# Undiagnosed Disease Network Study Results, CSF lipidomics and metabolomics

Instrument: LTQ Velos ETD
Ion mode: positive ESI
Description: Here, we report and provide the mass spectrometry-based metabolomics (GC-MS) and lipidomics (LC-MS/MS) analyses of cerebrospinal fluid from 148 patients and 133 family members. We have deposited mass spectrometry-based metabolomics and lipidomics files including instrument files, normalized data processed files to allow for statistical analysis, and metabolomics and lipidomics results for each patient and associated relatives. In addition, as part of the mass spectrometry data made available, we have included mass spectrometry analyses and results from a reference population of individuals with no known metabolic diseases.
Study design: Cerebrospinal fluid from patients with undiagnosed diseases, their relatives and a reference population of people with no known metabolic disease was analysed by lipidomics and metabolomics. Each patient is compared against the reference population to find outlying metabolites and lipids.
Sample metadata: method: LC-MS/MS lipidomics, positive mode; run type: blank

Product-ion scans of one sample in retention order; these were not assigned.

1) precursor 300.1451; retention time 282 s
283.110;100%,282.165;60%,240.861;12%,264.010;11%,237.282;5%,265.203;5%,258.969;4%,236.188;4%,123.114;4%,133.116;3%,242.012;3%,247.012;3%,212.087;3%,276.917;3%,268.729;2%,272.254;2%,225.059;2%,258.054;2%,207.159;2%

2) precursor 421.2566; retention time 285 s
403.255;100%,361.124;39%,404.324;27%,363.162;26%,375.387;13%,333.212;11%,277.182;11%,379.151;10%,291.181;10%,265.264;10%,380.394;9%,267.182;8%,359.360;8%,377.273;7%,309.215;7%,376.661;6%,413.176;6%,235.248;6%,339.099;6%,323.227;6%,341.303;5%,237.121;5%,387.128;5%,247.275;5%,165.145;5%,195.119;5%,319.149;5%,370.181;4%,196.105;4%,307.182;4%,395.121;4%,303.271;4%,123.075;4%,337.137;4%,343.192;4%,176.989;4%

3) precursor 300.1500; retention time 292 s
283.215;100%,282.134;47%,264.170;8%,254.221;8%,242.246;7%,265.252;6%,257.255;5%,196.207;5%,171.186;5%,240.133;4%,179.052;4%,255.185;4%,199.087;4%,226.288;4%,256.226;4%,200.120;3%,225.095;3%,137.140;3%,212.201;3%,268.189;3%,210.258;2%,239.193;2%,170.122;2%,203.219;2%

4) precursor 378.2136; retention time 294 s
360.141;100%,361.134;68%,99.081;39%,115.090;29%,123.030;23%,318.155;20%,343.276;20%,101.137;19%,248.178;15%,333.897;15%,320.305;14%,157.125;14%,355.118;12%,109.037;11%,141.072;11%,322.934;9%,346.215;9%,142.131;8%,301.361;8%,296.120;8%,290.156;7%,144.995;7%,335.236;7%,173.005;7%,337.279;7%,302.051;6%,151.079;6%,332.741;6%,293.009;6%,121.070;6%,373.045;5%,350.249;5%,227.227;5%,210.065;5%,319.048;5%,225.138;5%

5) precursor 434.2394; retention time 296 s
417.178;100%,375.101;40%,377.223;30%,389.313;18%,373.253;17%,399.249;17%,391.003;14%,418.169;13%,347.104;12%,361.199;12%,379.193;12%,321.141;11%,350.873;10%,323.099;9%,319.029;9%,303.103;7%,249.152;7%,213.216;6%,265.124;6%,353.076;6%,235.106;6%,179.151;5%,277.227;5%,400.282;5%,393.327;5%,335.085;5%,311.743;5%,403.295;5%,193.045;5%,125.126;4%,246.207;4%,275.314;4%,407.304;4%,123.076;4%,384.169;4%,333.147;4%

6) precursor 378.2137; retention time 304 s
361.035;100%,360.149;79%,99.050;45%,113.101;29%,115.119;27%,141.089;26%,123.167;24%,343.174;22%,342.110;20%,318.091;20%,314.855;16%,334.151;13%,101.095;12%,111.072;12%,355.002;12%,296.977;11%,337.191;9%,157.152;9%,287.240;9%,142.119;7%,171.124;7%,95.132;7%,230.036;7%,252.197;7%,172.102;6%,138.997;6%,155.069;6%,296.143;5%,127.110;5%,165.019;5%,290.246;5%,195.200;5%,317.070;5%,138.019;5%,185.158;5%,295.072;5%

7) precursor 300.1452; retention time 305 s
283.204;100%,282.152;61%,241.051;15%,264.189;9%,194.198;7%,255.144;7%,240.087;6%,237.186;6%,254.241;5%,298.336;5%,109.044;5%,243.241;5%,124.097;4%,168.031;4%,198.219;4%,211.148;4%,207.042;4%,268.267;4%,232.113;3%,284.283;3%,165.120;3%

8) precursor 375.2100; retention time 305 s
123.080;100%,132.987;77%,223.125;60%,216.949;57%,336.177;57%,159.013;49%,95.082;48%

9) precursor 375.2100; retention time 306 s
357.222;100%,358.183;59%,314.975;36%,317.163;34%,277.216;30%,331.238;25%,319.153;18%,313.176;17%,185.176;17%,235.174;16%,333.125;15%,339.179;15%,287.107;14%,301.089;14%,270.328;14%,329.148;12%,123.085;10%,265.171;10%,340.302;10%,347.210;10%,175.157;9%,318.207;9%,246.110;8%,191.126;8%,343.114;8%,297.916;7%,291.029;7%,263.220;7%,249.188;7%,205.181;7%,284.157;6%,227.052;6%,109.096;6%,332.201;5%,217.142;5%,252.976;5%

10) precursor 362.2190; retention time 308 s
345.218;100%,344.256;26%,327.196;17%,302.281;15%,99.130;14%,157.117;13%,113.129;12%,303.124;10%,116.066;8%,97.125;7%,285.087;6%,299.143;6%,347.176;6%,101.055;5%,317.351;5%,232.137;5%,231.066;5%,260.119;5%,127.115;4%,109.068;4%,169.025;4%,115.112;4%,318.129;4%,326.393;3%,343.259;3%,311.231;3%,243.165;3%,295.319;3%,305.008;3%,181.212;3%,304.069;3%,298.266;2%,145.069;2%,259.146;2%,201.123;2%,239.047;2%

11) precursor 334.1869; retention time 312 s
317.143;100%,171.019;38%,115.156;32%,316.228;30%,299.187;28%,113.134;27%,169.071;22%,149.073;21%,157.154;20%,167.142;20%,109.125;19%,204.164;17%,99.007;16%,111.100;15%,274.081;15%,123.123;14%,155.105;13%,257.130;13%,141.118;11%,271.160;9%,127.072;9%,131.119;8%,298.274;8%,183.233;7%,124.994;6%,267.153;6%,211.050;5%,137.130;5%,151.069;5%,173.171;5%,187.074;5%,225.218;5%,165.095;5%,241.092;4%,283.217;4%,249.144;4%

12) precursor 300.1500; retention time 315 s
283.112;100%,282.090;40%,240.190;9%,265.255;9%,264.132;9%,241.102;8%,258.201;6%,283.946;5%,219.157;4%,254.212;4%,272.275;4%,259.183;4%,155.167;3%,256.186;3%,211.201;3%,139.129;3%,255.193;3%,200.013;2%,137.171;2%,154.167;2%,199.164;2%,123.116;2%

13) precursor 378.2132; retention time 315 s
97.065;100%,99.044;85%,113.060;66%,141.092;61%,123.081;52%,142.100;42%,115.076;41%,262.049;37%,337.115;36%,111.081;36%,371.832;34%,101.059;33%,360.182;33%,360.116;33%,295.151;31%,174.031;31%,102.122;31%,305.097;28%

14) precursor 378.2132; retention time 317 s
360.161;100%,361.110;58%,115.083;36%,318.140;31%,337.067;31%,97.058;30%,113.067;29%,101.047;24%,99.105;23%,109.093;19%,123.142;19%,157.178;17%,297.128;16%,343.215;15%,111.136;15%,141.099;15%,319.165;13%,342.200;12%,248.195;12%,317.165;10%,243.206;10%,301.135;10%,320.290;10%,227.257;9%,346.214;8%,309.000;8%,315.167;7%,199.215;7%,304.096;7%,361.928;7%,165.213;7%,293.039;6%,151.088;6%,155.165;6%,329.212;6%,285.272;6%

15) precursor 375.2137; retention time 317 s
319.112;100%,132.986;64%,123.081;64%,270.244;56%,316.692;42%,115.116;42%,137.095;39%,283.062;37%,216.993;37%,217.119;35%,180.026;34%

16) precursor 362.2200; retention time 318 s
116.053;100%,204.940;35%,99.044;27%,97.065;14%,113.060;14%,115.076;12%,111.081;10%,157.086;10%,118.049;9%,123.080;7%,345.156;7%,277.031;6%,201.078;6%,101.060;6%,359.148;6%,327.142;6%,141.091;6%,143.028;6%,168.069;5%,114.911;4%

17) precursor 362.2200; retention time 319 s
345.150;100%,344.310;26%,327.159;13%,302.085;13%,99.102;12%,113.118;11%,115.981;9%,157.136;8%,115.008;7%,305.165;7%,101.099;6%,123.162;6%,304.206;6%,111.104;6%,303.108;6%,299.119;6%,317.114;6%,260.178;5%,97.120;5%,326.103;5%,316.241;4%,141.022;4%,181.197;4%,255.302;4%,277.169;4%,311.194;3%,353.678;3%,288.182;3%,287.274;3%,227.246;3%,127.057;3%,109.070;3%,343.297;3%,244.026;3%,169.209;3%,263.233;3%

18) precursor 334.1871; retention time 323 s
317.150;100%,101.080;56%,316.244;55%,97.022;51%,171.025;50%,113.064;48%,169.104;41%,115.037;36%,149.067;34%,167.020;31%,109.082;26%,131.074;20%,99.087;20%,122.986;20%,141.049;19%,298.728;19%,156.975;18%,299.346;17%,111.047;16%,125.144;14%,139.097;14%,274.184;13%,95.082;13%,155.042;11%,187.230;11%,229.214;10%,241.168;9%,290.170;9%,143.165;9%,257.094;9%,271.152;7%,204.229;7%,276.155;7%,153.090;6%,291.185;6%,173.116;6%

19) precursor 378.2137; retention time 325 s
97.064;100%,113.060;91%,280.055;86%,99.044;69%,115.075;63%,201.992;47%,323.326;45%,345.216;42%,125.040;39%

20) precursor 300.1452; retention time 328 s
300.143;100%,283.149;23%,282.185;11%,264.091;2%,265.171;1%,241.036;1%,257.180;1%,238.085;1%,225.217;1%,254.188;1%,242.237;1%,258.284;1%,164.209;1%,168.112;1%,129.171;1%

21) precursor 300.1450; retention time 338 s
283.121;100%,282.275;61%,254.216;16%,240.997;15%,240.265;13%,265.103;12%,264.216;11%,169.150;6%,258.089;6%,259.120;6%,215.125;6%,226.228;5%,244.155;4%,153.164;4%,204.225;3%,227.058;3%,205.063;3%,123.148;3%,237.229;3%,212.267;3%,268.074;3%,256.092;3%,177.110;3%,243.076;3%

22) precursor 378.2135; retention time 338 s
97.065;100%,99.044;99%,115.076;88%,141.091;79%,123.081;79%,101.060;66%,113.060;50%,360.107;41%,282.095;37%,276.030;37%,186.783;36%,343.025;36%,360.281;34%

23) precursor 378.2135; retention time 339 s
360.260;100%,361.170;85%,318.162;41%,99.073;34%,337.145;32%,115.060;30%,123.076;28%,343.187;27%,97.005;26%,320.133;22%,342.025;22%,113.051;19%,111.109;18%,155.034;17%,95.066;15%,290.202;14%,171.170;13%,243.071;13%,355.153;12%,121.161;12%,300.994;11%,169.191;11%,165.065;11%,248.222;10%,125.059;10%,153.167;9%,334.169;9%,93.037;8%,183.144;8%,314.918;8%,85.041;8%,320.990;7%,123.991;7%,293.133;7%,217.241;7%,141.031;7%

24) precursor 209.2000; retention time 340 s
191.088;100%,167.101;40%,149.054;30%,139.157;16%,163.133;9%,152.128;9%,133.154;8%,153.172;8%,192.067;6%,181.049;6%,177.130;5%,123.151;4%,121.083;4%,137.089;3%,135.140;3%,138.099;3%

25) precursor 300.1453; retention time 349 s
283.115;100%,282.023;35%,240.116;12%,240.943;11%,265.223;7%,264.216;6%,200.150;5%,254.162;5%,242.111;5%,199.233;4%,239.108;4%,256.208;4%,169.174;4%,168.121;3%,111.130;2%,223.173;2%,212.147;2%,167.161;2%,154.940;2%,122.928;2%,271.234;2%

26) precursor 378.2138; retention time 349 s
99.044;100%,97.065;94%,141.092;71%,123.081;65%,101.060;64%,142.098;55%,131.071;55%,297.001;55%,146.975;52%,339.785;52%,152.020;51%,304.680;49%,264.245;48%,229.210;48%,248.733;46%,125.944;46%,145.814;45%,360.190;45%,132.986;44%,208.008;42%,190.980;40%,208.019;38%

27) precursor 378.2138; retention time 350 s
360.188;100%,361.182;52%,99.058;33%,318.155;29%,113.062;28%,343.285;21%,97.058;19%,337.099;17%,115.110;15%,110.971;14%,320.187;13%,288.830;13%,248.148;13%,141.122;12%,95.056;11%,355.175;11%,101.122;11%,154.993;10%,157.019;10%,336.257;10%,291.192;9%,322.082;9%,246.121;9%,341.718;8%,342.336;8%,334.202;7%,332.288;7%,281.108;7%,293.047;7%,126.974;7%,363.267;7%,321.123;6%,211.170;6%,159.169;6%,325.268;5%,85.089;5%

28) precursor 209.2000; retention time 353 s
191.098;100%,149.056;48%,167.031;36%,182.209;29%,209.202;25%,139.154;18%,151.094;8%,135.110;8%,113.084;8%,181.153;6%,192.241;5%,123.136;4%,121.059;3%,177.151;3%,174.105;2%

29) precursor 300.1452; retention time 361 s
283.213;100%,282.209;37%,264.205;13%,237.078;5%,241.040;5%,106.073;5%,268.060;5%,225.274;4%,168.085;4%,258.100;4%,212.195;4%,226.271;4%,256.173;4%,200.079;3%,239.085;3%,181.157;3%,199.200;3%,240.143;3%,214.928;3%,284.201;3%,172.215;3%,169.076;3%,179.191;2%,223.149;2%,224.179;2%,143.186;2%

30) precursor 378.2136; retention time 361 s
99.044;100%,97.065;77%,262.046;71%,123.081;69%,141.091;57%,113.060;46%,101.060;33%,244.264;33%,230.835;33%,131.070;33%,105.065;31%,142.099;30%,139.161;29%

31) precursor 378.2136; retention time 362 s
360.198;100%,361.203;76%,115.118;36%,141.185;28%,99.083;27%,343.151;24%,318.263;21%,139.082;20%,337.238;19%,319.962;17%,248.217;15%,111.024;15%,325.116;15%,334.179;13%,335.256;13%,171.112;11%,348.204;11%,123.084;11%,318.982;10%,224.044;10%,156.974;9%,131.085;8%,296.911;8%,244.122;8%,267.176;8%,355.127;8%,101.130;7%,232.878;7%,245.903;7%,315.255;7%,316.191;7%,183.184;7%,274.000;6%,155.092;6%,290.295;6%,137.142;6%

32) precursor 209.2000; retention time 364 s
191.090;100%,149.103;36%,167.093;30%,139.059;19%,182.200;15%,151.071;12%,153.175;9%,192.178;7%,135.151;7%,113.136;6%,163.101;5%,100.100;5%,181.114;5%,121.161;4%,177.164;3%,165.124;3%

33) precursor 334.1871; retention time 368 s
317.212;100%,101.010;53%,316.147;49%,97.031;45%,171.143;45%,169.173;43%,299.100;38%,115.037;34%,149.049;32%,109.100;31%,167.063;30%,113.089;30%,157.141;21%,267.238;20%,111.075;19%,123.074;18%,99.058;18%,257.152;15%,155.065;15%,204.036;14%,131.079;14%,141.117;14%,276.996;13%,187.191;12%,271.274;10%,275.048;9%,274.057;9%,239.184;9%,81.093;8%,273.154;8%,139.080;8%,207.081;8%,181.141;7%,227.156;7%,115.993;7%,183.093;7%

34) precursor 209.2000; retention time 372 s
191.051;100%,149.042;44%,167.070;31%,139.054;24%,182.170;23%,153.142;10%,151.069;9%,152.192;7%,113.017;7%,135.067;6%,181.147;5%,163.082;4%,133.126;4%,123.065;3%,111.105;2%

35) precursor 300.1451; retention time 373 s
283.202;100%,282.100;58%,264.234;22%,240.079;12%,265.270;11%,241.010;9%,212.205;9%,237.062;7%,284.018;6%,225.133;6%,97.087;6%,255.203;6%,143.085;6%,215.035;5%,272.210;5%,182.897;4%,199.089;4%,239.286;4%,180.140;4%,271.185;4%,268.169;3%,273.041;3%,258.997;3%,90.981;3%,254.268;3%,127.046;3%,184.039;3%,171.142;3%,155.167;3%

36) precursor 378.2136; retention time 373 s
97.065;100%,123.081;60%,262.048;54%,115.076;54%,99.044;42%,355.122;40%,111.081;36%,171.996;36%,152.193;35%,203.863;35%,360.117;35%,101.060;34%,167.981;33%,142.099;33%,246.229;33%,304.319;30%,106.066;30%,360.188;29%,185.812;29%,347.105;28%,243.285;27%,200.950;25%

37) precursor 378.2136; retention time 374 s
360.212;100%,361.083;49%,141.089;26%,113.057;26%,115.060;24%,343.125;20%,99.053;19%,320.130;19%,342.365;18%,318.166;18%,337.179;18%,97.040;17%,157.053;17%,301.306;15%,248.131;14%,319.029;14%,334.138;12%,142.178;12%,348.410;12%,266.165;12%,191.102;9%,320.889;9%,171.098;9%,111.108;9%,283.046;9%,327.184;8%,155.165;8%,209.122;8%,304.202;8%,139.081;7%,333.154;7%,123.076;7%,293.105;7%,246.182;7%,137.129;6%,101.090;6%

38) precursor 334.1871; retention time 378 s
317.178;100%,316.211;58%,97.010;48%,171.114;46%,113.130;44%,101.077;41%,169.145;34%,115.135;34%,99.017;29%,167.113;26%,123.057;22%,111.101;20%,155.130;18%,299.112;16%,204.117;14%,257.032;14%,149.060;13%,274.087;13%,141.079;13%,125.109;13%,157.103;13%,271.119;12%,275.026;11%,131.093;10%,241.129;8%,138.964;8%,137.114;8%,276.197;8%,173.084;7%,116.023;7%,187.096;6%,95.119;6%,277.173;6%,165.153;5%,303.949;5%,183.196;5%

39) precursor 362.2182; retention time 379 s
345.155;100%,344.228;23%,115.972;22%,327.147;19%,99.086;16%,157.098;14%,113.075;13%,302.236;11%,123.061;10%,101.051;9%,97.031;9%,319.106;7%,260.172;7%,317.031;6%,111.122;6%,285.241;6%,181.099;6%,259.173;6%,299.135;5%,303.202;5%,326.337;5%,288.244;4%,232.148;4%,277.052;4%,320.195;4%,93.005;4%,115.154;3%,95.126;3%,327.893;3%,345.777;3%,321.058;3%,189.020;3%,215.205;3%,85.095;3%,83.022;3%,309.026;3%

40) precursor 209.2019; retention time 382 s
191.098;100%,149.004;47%,167.075;36%,182.195;30%,139.155;23%,152.155;10%,135.081;9%,163.078;8%,151.091;7%,153.106;6%,192.211;6%,123.037;5%,173.052;3%,177.037;3%,181.169;3%,111.110;2%,113.064;2%,190.023;2%
